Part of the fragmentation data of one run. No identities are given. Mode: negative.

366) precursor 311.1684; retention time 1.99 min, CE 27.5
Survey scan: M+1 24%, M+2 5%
High (> 33 %): 311.1690
Low (≤ 8 %): 91.9755, 171.1038, 197.0282, 293.2116

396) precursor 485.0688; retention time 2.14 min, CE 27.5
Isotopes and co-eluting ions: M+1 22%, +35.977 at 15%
High (> 33 %): 50.9412, 86.9028, 91.9740, 113.9040, 144.1688, 242.1448, 313.3517, 367.0299, 456.0331

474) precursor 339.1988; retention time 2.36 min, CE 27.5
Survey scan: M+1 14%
High (> 33 %): 339.2000
Low (≤ 8 %): 91.9766, 101.9278, 215.1331

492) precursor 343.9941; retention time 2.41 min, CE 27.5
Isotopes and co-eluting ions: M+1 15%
High (> 33 %): 256.0157, 300.0053, 343.9951
Mid (8–33 %): 103.9216, 158.9641, 227.9845, 245.9945
Low (≤ 8 %): 87.9262, 104.9295, 167.9642, 212.0263, 226.9771, 244.0150, 274.0266

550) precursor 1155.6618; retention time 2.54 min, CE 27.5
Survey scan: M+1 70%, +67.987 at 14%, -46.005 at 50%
High (> 33 %): 303.2329, 327.2338, 528.3109, 552.3101
Mid (8–33 %): 91.9750, 224.0710, 242.0805, 283.2438
Low (≤ 8 %): 114.1403, 293.2551, 361.2094, 452.9032, 1002.4835, 1006.9020

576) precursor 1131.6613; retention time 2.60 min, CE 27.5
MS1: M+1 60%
High (> 33 %): 303.2333, 528.3097
Mid (8–33 %): 224.0700, 279.2331, 327.2323, 504.3113, 552.3089
Low (≤ 8 %): 91.9737, 229.0905, 242.0806, 259.2431, 283.2433, 528.2256, 528.3928

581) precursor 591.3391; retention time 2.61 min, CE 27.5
High (> 33 %): 304.2364, 305.2393, 306.2420, 531.3178
Mid (8–33 %): 91.9740, 224.0691, 225.0748, 226.0738, 244.0843, 280.7284, 303.2328, 558.7079
Low (≤ 8 %): 67.0911, 190.9207

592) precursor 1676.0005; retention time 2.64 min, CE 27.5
High (> 33 %): 177.4033, 192.9031, 246.9885, 265.6260, 271.3884, 389.8540

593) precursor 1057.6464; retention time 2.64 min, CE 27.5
High (> 33 %): 91.9761, 178.9935, 201.8446, 242.7985, 253.2177, 279.2339, 444.0323, 478.2957, 504.3071, 980.3792

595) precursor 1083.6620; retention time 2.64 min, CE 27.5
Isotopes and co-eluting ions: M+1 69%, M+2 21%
High (> 33 %): 279.2332, 504.3102
Low (≤ 8 %): 78.9592, 91.9723, 91.9785, 224.0698, 242.0807

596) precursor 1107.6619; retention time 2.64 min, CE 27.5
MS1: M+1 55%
High (> 33 %): 279.2332, 303.2331, 504.3101, 528.3099
Mid (8–33 %): 91.9739, 224.0701
Low (≤ 8 %): 78.9595, 152.9972, 205.1961, 242.0798, 259.2433, 304.2769, 507.7855

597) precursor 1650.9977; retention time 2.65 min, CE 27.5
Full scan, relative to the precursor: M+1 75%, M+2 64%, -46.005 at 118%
High (> 33 %): 279.2338, 303.2328, 504.3117, 528.3115
Mid (8–33 %): 163.7128, 201.1358, 205.2957, 263.1532, 362.6028, 364.9631, 436.4531, 552.3112, 565.7957, 1522.7072

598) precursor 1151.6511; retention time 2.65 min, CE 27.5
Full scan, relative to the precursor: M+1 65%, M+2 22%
High (> 33 %): 112.9871
Mid (8–33 %): 89.0252, 91.9778, 279.2326, 504.3104
Low (≤ 8 %): 91.9727, 162.1090, 262.0882, 345.6834, 483.7648, 516.7471, 850.0872, 915.8604, 1101.8530

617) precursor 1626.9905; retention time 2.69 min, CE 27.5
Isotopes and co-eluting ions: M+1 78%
High (> 33 %): 279.2332, 303.2339, 504.3098, 528.3104
Mid (8–33 %): 224.0701
Low (≤ 8 %): 211.0369, 242.0810, 468.8488, 485.8483, 593.5729, 918.6984, 1053.2283, 1404.5016, 1483.7576

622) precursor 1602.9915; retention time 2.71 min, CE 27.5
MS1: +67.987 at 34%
High (> 33 %): 279.2333, 504.3103
Low (≤ 8 %): 224.0695, 258.1680, 262.9703, 322.1606, 341.7209, 350.0287, 356.7129, 504.2468, 727.0958, 853.7743, 967.8112, 1240.6130

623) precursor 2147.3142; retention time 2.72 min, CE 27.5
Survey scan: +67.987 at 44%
High (> 33 %): 279.2332, 504.3104, 505.3138, 528.3092
Mid (8–33 %): 155.8003, 158.1037, 301.5036, 303.2322, 433.1921, 453.1933, 601.0682, 666.6064

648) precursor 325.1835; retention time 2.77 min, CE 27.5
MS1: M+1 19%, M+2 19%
High (> 33 %): 325.1844
Mid (8–33 %): 91.9759
Low (≤ 8 %): 79.8890, 183.0113

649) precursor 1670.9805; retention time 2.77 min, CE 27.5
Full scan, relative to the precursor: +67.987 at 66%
High (> 33 %): 145.1142, 228.3599, 231.2556, 849.1682

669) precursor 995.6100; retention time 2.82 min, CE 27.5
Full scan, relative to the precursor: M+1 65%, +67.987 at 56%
High (> 33 %): 91.9774, 279.2317
Mid (8–33 %): 302.8798, 395.7448, 476.2792, 483.9802

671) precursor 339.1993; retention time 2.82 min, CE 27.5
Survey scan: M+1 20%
High (> 33 %): 339.2000
Low (≤ 8 %): 91.9741, 96.9499, 150.9177, 203.7806, 203.8014

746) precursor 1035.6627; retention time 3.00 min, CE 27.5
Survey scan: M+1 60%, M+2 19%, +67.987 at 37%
High (> 33 %): 255.2333, 480.3101
Low (≤ 8 %): 91.9754, 101.0406, 190.0365, 224.0702, 242.0802, 255.2059, 417.5096, 463.6561, 480.3811, 481.2562, 530.0272

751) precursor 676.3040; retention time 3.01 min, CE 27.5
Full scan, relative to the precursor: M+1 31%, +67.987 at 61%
High (> 33 %): 77.5541, 91.9719, 91.9771, 319.4339, 475.4965
Mid (8–33 %): 56.7129, 75.2788, 82.8622

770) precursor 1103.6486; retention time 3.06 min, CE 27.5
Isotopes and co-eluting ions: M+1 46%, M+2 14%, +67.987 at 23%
High (> 33 %): 112.9872
Mid (8–33 %): 91.9741, 255.2329, 480.3091
Low (≤ 8 %): 202.0024, 228.8286, 342.3448, 529.0648, 540.5344, 703.4900, 729.5833, 765.7476

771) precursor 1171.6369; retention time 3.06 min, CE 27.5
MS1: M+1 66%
High (> 33 %): 91.9731, 112.9872
Mid (8–33 %): 101.1171, 413.7343, 480.3060, 543.5997, 593.1860, 743.6561, 900.5724, 1018.4254, 1167.9121, 1168.2378

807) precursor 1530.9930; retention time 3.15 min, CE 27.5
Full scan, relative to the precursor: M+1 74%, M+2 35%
High (> 33 %): 255.2334, 480.3101
Low (≤ 8 %): 224.0700, 242.0807, 540.3289

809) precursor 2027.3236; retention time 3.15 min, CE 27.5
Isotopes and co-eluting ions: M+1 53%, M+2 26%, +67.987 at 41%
High (> 33 %): 255.2333, 480.3100
Mid (8–33 %): 481.3141
Low (≤ 8 %): 224.0698, 242.0807, 255.2058, 256.2368, 540.3307

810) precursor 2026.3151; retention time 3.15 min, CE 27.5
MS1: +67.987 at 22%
High (> 33 %): 255.2334, 480.3100
Low (≤ 8 %): 224.0703, 270.3945, 480.2380, 496.2234, 540.3297, 1388.6118, 1575.6359, 1754.5294

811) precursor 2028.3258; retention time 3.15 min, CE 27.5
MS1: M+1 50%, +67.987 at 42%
High (> 33 %): 255.2332, 480.3101, 481.3132
Mid (8–33 %): 256.2369
Low (≤ 8 %): 224.0697, 242.0814, 255.2059, 342.8820, 482.3167, 540.3323, 541.3328

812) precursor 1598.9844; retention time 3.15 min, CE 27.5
High (> 33 %): 112.9870, 480.3105
Mid (8–33 %): 161.0397, 255.2337, 264.4655, 481.3123, 507.3098, 1202.5175
Low (≤ 8 %): 143.6124, 163.4174

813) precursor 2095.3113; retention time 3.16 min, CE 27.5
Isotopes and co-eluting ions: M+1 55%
High (> 33 %): 255.2337, 480.3106
Mid (8–33 %): 481.3151, 2017.9872, 2046.1241
Low (≤ 8 %): 152.3871, 203.1092, 224.0686, 224.4617, 335.3294, 361.0916, 399.7230, 428.8536, 816.8892

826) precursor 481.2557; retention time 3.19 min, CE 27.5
High (> 33 %): 255.2333, 256.2368
Mid (8–33 %): 224.0699
Low (≤ 8 %): 78.9594, 152.9973, 168.0441, 225.0733, 242.0805

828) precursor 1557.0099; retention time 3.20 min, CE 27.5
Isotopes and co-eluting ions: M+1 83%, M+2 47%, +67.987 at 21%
High (> 33 %): 255.2333, 281.2487, 480.3099, 506.3248
Mid (8–33 %): 224.0701
Low (≤ 8 %): 216.2718, 274.5483, 276.7614, 286.1785, 301.5754, 318.3291, 405.4012, 691.4969, 835.8792

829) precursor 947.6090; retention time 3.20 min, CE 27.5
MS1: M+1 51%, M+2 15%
High (> 33 %): 255.2334, 452.2787
Mid (8–33 %): 196.0388
Low (≤ 8 %): 91.9721, 91.9782, 209.9981, 255.2065, 255.2109, 408.0883, 631.6946

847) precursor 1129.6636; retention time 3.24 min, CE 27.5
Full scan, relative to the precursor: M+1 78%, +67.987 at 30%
High (> 33 %): 91.9772, 112.9872
Mid (8–33 %): 706.6997
Low (≤ 8 %): 160.9333, 209.7896, 281.2504, 497.8894, 506.3251, 535.6614

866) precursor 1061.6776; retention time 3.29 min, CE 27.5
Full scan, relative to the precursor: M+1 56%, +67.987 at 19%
High (> 33 %): 255.2333, 281.2485, 480.3095, 506.3255
Mid (8–33 %): 224.0697
Low (≤ 8 %): 91.9728, 91.9775, 242.0800, 480.2381, 540.5233, 598.0650, 607.8819, 1010.8517, 1035.8794

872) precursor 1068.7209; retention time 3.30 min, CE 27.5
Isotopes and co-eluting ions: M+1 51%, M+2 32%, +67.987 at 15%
High (> 33 %): 255.2335, 288.2931, 480.3101, 513.3713
Mid (8–33 %): 91.9745, 173.1078, 332.2024, 818.7668, 827.9385

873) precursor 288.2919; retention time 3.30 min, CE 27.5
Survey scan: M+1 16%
High (> 33 %): 288.2929
Low (≤ 8 %): 91.9731, 127.9952, 200.8616

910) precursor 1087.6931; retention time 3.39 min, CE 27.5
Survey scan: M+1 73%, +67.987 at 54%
High (> 33 %): 281.2489, 506.3257
Low (≤ 8 %): 91.9726, 91.9774, 108.8730, 185.2392, 193.9074, 224.0719, 229.8667, 249.7596, 281.2786, 505.6734, 712.0525

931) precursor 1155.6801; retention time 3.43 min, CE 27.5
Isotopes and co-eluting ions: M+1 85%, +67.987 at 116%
High (> 33 %): 91.9732, 91.9791, 112.9869, 281.0105, 373.4266, 400.3560, 487.7991, 719.5432

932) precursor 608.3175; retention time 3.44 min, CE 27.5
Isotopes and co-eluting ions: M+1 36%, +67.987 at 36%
High (> 33 %): 51.3456, 55.3063, 91.9737, 91.9786, 127.5953, 227.5433, 551.8379

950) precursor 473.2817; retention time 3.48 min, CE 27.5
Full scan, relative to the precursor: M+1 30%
High (> 33 %): 473.2824
Mid (8–33 %): 91.9743, 139.9182, 256.1421
Low (≤ 8 %): 231.7526

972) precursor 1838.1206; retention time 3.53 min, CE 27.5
High (> 33 %): 143.1449, 161.8116, 201.7618, 235.4738, 300.0923, 302.5685, 380.9142, 1044.8253

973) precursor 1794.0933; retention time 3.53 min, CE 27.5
High (> 33 %): 240.2834, 296.3965, 523.7559, 750.1696, 1039.8448, 1127.8126, 1349.8947, 1493.0438

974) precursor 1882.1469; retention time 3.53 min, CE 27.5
High (> 33 %): 177.5010, 185.3807, 203.2226, 263.3846, 272.9542, 633.3817, 1032.5448, 1845.8922

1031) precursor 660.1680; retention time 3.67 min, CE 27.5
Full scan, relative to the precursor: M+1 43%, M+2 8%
High (> 33 %): 570.1738, 602.1636
Mid (8–33 %): 511.1605, 526.1830
Low (≤ 8 %): 66.9097, 91.9766, 103.8870, 183.8384, 205.0618, 389.2848, 540.1756

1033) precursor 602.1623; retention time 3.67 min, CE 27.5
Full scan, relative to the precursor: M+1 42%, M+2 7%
High (> 33 %): 91.9758, 143.0943, 147.9999, 602.1612
Mid (8–33 %): 86.0202

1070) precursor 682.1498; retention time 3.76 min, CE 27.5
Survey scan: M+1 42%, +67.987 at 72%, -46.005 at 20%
High (> 33 %): 624.1450
Mid (8–33 %): 75.0594, 91.9728, 91.9775, 113.0986, 166.9318, 182.8168, 231.1841, 369.9379, 643.5287

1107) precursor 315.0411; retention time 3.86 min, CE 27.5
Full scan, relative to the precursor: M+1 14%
High (> 33 %): 315.0420
Mid (8–33 %): 271.0524
Low (≤ 8 %): 69.8954, 91.9743, 164.0336, 289.0621

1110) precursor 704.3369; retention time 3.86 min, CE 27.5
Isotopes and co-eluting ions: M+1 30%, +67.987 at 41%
High (> 33 %): 91.9737, 112.9871, 428.7459
Mid (8–33 %): 65.0197, 197.2336, 305.1589, 306.0377, 389.9132

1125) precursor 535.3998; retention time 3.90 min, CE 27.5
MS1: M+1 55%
High (> 33 %): 91.9756, 310.2835, 313.2380, 535.4016
Mid (8–33 %): 130.9635, 132.0479, 201.1141, 309.2797, 528.0479

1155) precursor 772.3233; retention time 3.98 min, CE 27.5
High (> 33 %): 76.9043, 77.9740, 81.9474, 152.0388, 173.1884, 333.1910, 657.6253

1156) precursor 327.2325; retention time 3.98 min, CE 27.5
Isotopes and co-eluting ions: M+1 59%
High (> 33 %): 91.9774, 283.2420, 327.2320
Mid (8–33 %): 112.9720, 312.9765

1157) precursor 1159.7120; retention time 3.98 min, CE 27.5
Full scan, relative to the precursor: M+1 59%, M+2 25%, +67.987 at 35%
High (> 33 %): 112.9871
Mid (8–33 %): 91.9730, 283.2635, 508.3381
Low (≤ 8 %): 91.9793, 275.1500, 335.8991, 414.2128, 517.6767, 643.1234, 717.7172, 1075.4878, 1120.8674, 1121.1299

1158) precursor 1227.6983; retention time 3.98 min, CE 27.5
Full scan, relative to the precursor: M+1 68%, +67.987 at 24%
High (> 33 %): 91.9776, 112.9872
Mid (8–33 %): 91.9714
Low (≤ 8 %): 180.9749, 255.8667, 508.3397, 1090.5762, 1156.1056

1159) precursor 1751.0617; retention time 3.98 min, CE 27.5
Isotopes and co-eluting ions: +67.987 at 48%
High (> 33 %): 148.2171, 159.1983, 171.8041, 325.1272, 327.1254, 508.3403, 534.4841, 592.9556, 1113.6904

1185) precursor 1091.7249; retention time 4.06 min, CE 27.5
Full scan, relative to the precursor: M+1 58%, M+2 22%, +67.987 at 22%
High (> 33 %): 283.2645, 508.3411
Mid (8–33 %): 224.0703
Low (≤ 8 %): 91.9733, 91.9796, 242.0805

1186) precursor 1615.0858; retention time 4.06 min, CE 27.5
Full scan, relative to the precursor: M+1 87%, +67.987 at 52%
High (> 33 %): 283.2645, 508.3412
Low (≤ 8 %): 224.0709, 242.0818, 257.2816, 265.8447, 422.1973, 508.2756, 638.5576, 1218.5028

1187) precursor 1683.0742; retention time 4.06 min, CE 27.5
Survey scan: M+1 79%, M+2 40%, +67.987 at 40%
High (> 33 %): 283.2643, 508.3398
Mid (8–33 %): 184.6876, 186.6268, 440.6216, 502.5545, 584.8553, 663.6047, 728.7938, 780.4695, 937.6641, 937.8773

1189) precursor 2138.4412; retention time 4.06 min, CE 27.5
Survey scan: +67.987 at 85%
High (> 33 %): 283.2645, 508.3413
Low (≤ 8 %): 150.4004, 151.8966, 182.6763, 186.3022, 227.5545, 242.7200, 630.2516, 734.7650, 1673.9501, 1835.9403

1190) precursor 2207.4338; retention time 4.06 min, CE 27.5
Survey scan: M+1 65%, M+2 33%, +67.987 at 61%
High (> 33 %): 283.2649, 508.3420
Mid (8–33 %): 270.3308, 509.3411, 538.5508, 746.4226, 1292.6324, 1999.8579, 2200.8894
Low (≤ 8 %): 184.1111, 186.5443, 200.4383, 218.4809

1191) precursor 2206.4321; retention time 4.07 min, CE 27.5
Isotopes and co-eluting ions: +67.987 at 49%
High (> 33 %): 283.2639, 508.3429
Mid (8–33 %): 155.9942, 163.5363, 230.8575, 241.0786, 346.7232, 418.8967, 673.1436, 1154.3395, 1201.4589, 1826.9930

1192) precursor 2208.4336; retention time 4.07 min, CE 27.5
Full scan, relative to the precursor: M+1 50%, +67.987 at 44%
High (> 33 %): 283.2645, 508.3424, 509.3452
Mid (8–33 %): 154.8928, 205.1591, 221.4450, 228.4853, 230.6366, 282.4781, 364.6297, 376.3722, 629.0977, 781.3000, 958.9332

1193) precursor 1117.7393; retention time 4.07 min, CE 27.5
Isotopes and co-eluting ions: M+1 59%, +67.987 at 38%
High (> 33 %): 283.2652, 309.2795, 508.3397, 534.3589
Mid (8–33 %): 78.9593, 91.9733, 91.9785, 224.0708, 248.1807, 335.2719, 621.9628

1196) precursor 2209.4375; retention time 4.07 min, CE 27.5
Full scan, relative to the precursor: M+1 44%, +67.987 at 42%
High (> 33 %): 283.2650, 351.7672, 508.3426, 509.3404
Mid (8–33 %): 188.8622, 262.1996

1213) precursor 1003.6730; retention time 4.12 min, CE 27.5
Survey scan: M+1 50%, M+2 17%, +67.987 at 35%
High (> 33 %): 283.2645, 480.3099
Mid (8–33 %): 91.9739
Low (≤ 8 %): 81.9610, 179.1216, 196.0395, 214.0499, 343.9907, 484.1925, 689.3608

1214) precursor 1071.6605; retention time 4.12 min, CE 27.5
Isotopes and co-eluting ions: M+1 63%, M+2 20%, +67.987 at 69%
High (> 33 %): 91.9763, 283.2642, 480.3098
Low (≤ 8 %): 145.9989, 175.8956, 772.2831

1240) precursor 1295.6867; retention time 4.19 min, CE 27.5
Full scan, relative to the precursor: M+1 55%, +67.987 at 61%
High (> 33 %): 91.9762, 112.9870
Mid (8–33 %): 122.8316, 195.9804, 253.7836, 919.3439, 1014.8034

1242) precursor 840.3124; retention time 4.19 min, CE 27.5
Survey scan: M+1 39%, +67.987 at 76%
High (> 33 %): 91.9726, 91.9786, 112.9870, 171.8723, 197.2307, 216.8852

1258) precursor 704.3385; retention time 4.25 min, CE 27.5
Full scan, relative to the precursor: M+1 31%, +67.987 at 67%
High (> 33 %): 60.0787, 76.8736, 79.9984, 91.9726, 91.9784, 101.8750, 112.1220, 279.8041, 425.1555

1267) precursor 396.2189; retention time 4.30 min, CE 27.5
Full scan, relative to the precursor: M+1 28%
High (> 33 %): 396.2179
Low (≤ 8 %): 63.6937, 71.3990, 73.3898, 91.9763, 114.5275, 117.1603, 357.2746

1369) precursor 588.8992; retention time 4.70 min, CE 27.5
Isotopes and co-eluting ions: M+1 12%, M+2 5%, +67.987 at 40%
High (> 33 %): 57.0288, 91.9734, 336.7446, 385.1915, 405.1404

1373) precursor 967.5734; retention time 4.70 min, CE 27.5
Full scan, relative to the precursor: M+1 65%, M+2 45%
High (> 33 %): 91.9768, 172.0356, 176.0332, 221.1555, 238.7693, 437.2545, 565.7209, 655.4235, 712.5885

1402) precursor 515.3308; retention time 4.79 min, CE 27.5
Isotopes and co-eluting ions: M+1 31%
High (> 33 %): 515.3304
Mid (8–33 %): 91.9762
Low (≤ 8 %): 57.0374, 153.0896, 195.8977, 333.8798, 372.3941, 463.8067, 508.2448

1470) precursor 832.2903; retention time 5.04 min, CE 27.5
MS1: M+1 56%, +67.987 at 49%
High (> 33 %): 91.9743, 300.0052, 343.9965
Mid (8–33 %): 138.8298, 542.2585, 755.7873

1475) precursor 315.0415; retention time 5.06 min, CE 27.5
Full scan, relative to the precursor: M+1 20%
High (> 33 %): 315.0419
Mid (8–33 %): 91.9741, 271.0518
Low (≤ 8 %): 61.0189, 118.8498, 289.0626

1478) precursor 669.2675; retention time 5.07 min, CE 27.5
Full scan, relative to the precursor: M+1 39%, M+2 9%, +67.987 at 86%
High (> 33 %): 465.3049
Mid (8–33 %): 533.2925
Low (≤ 8 %): 60.0377, 91.9723, 91.9770, 171.9730, 200.1232, 233.9125

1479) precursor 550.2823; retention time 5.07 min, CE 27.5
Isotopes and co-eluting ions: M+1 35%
High (> 33 %): 465.3040
Mid (8–33 %): 96.9611, 550.2831
Low (≤ 8 %): 60.0665, 61.9884, 91.9734, 91.9782, 241.0535, 263.7253, 292.0497, 330.3896

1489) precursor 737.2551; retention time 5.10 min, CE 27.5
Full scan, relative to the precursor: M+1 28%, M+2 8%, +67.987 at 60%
High (> 33 %): 465.3046
Mid (8–33 %): 533.2935
Low (≤ 8 %): 62.9191, 91.9737, 91.9784, 99.9441, 465.2566, 542.2714

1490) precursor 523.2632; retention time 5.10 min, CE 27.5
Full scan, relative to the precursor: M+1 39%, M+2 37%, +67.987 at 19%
High (> 33 %): 465.3046
Mid (8–33 %): 91.9768, 523.2647
Low (≤ 8 %): 80.9840, 96.9612, 99.9352, 103.9315, 183.0325, 192.1633, 251.1102, 304.2502, 368.3052, 517.5981

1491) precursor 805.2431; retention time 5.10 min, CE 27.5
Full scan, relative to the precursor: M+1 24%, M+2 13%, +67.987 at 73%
High (> 33 %): 465.3057
Mid (8–33 %): 91.9764, 112.9873, 338.6856, 347.7043, 533.2911

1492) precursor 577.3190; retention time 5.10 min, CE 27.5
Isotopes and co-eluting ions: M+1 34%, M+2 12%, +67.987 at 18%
High (> 33 %): 465.3046
Mid (8–33 %): 91.9774
Low (≤ 8 %): 63.0395, 91.9724, 96.9612, 113.0260, 401.3435, 504.0424, 575.6372

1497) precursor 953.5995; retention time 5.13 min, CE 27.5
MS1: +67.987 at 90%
High (> 33 %): 91.9769, 465.3025
Mid (8–33 %): 95.9811, 186.0456, 327.7777, 399.6664, 473.8992, 953.5941

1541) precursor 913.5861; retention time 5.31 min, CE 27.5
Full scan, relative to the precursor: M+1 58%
High (> 33 %): 913.5887
Mid (8–33 %): 91.9756, 145.1206, 175.2123, 257.1547, 277.1801, 605.3788, 721.6096, 872.7184

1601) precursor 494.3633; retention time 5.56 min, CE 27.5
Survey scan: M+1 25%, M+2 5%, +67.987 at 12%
High (> 33 %): 494.3624
Mid (8–33 %): 91.9751
Low (≤ 8 %): 130.1470, 140.0132, 313.9475, 421.0312, 450.1906

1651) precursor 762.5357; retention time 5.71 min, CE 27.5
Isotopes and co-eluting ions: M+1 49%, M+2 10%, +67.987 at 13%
High (> 33 %): 762.5354
Mid (8–33 %): 91.9762, 230.7943
Low (≤ 8 %): 103.2517, 106.1481, 121.6492, 136.3594

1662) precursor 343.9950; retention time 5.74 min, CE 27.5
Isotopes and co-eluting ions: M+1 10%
High (> 33 %): 256.0158, 300.0045, 343.9952
Mid (8–33 %): 91.9747, 103.9215, 158.9635, 227.9852, 274.0256
Low (≤ 8 %): 104.9290

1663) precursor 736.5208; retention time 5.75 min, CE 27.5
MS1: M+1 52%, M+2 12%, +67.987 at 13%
High (> 33 %): 736.5195
Low (≤ 8 %): 91.9771, 402.4403, 592.4799

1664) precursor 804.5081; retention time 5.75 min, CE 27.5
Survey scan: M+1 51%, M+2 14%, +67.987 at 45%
High (> 33 %): 736.5201
Mid (8–33 %): 91.9760
Low (≤ 8 %): 233.0664, 265.0876

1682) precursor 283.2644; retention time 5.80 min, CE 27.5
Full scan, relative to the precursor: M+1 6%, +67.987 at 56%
High (> 33 %): 283.2645
Low (≤ 8 %): 91.9759

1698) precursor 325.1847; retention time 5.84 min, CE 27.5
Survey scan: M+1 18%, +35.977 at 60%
High (> 33 %): 325.1845
Low (≤ 8 %): 59.0039, 91.9762, 220.8337, 251.3164, 265.9857

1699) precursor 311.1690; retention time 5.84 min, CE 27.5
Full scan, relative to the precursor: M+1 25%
High (> 33 %): 311.1689
Low (≤ 8 %): 91.9755, 149.0985, 183.0134, 191.0568, 199.7897, 265.8628

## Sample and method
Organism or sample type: Mus musculus
MS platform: Thermo Q Exactive Orbitrap
Run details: material: blood plasma; treatment: vehicle; medium: control diet; sample source: Plasma; chromatography: Reversed phase; Thermo Acclaim C30 (150 x 2.1mm,3um); diet: ctrl
Dataset: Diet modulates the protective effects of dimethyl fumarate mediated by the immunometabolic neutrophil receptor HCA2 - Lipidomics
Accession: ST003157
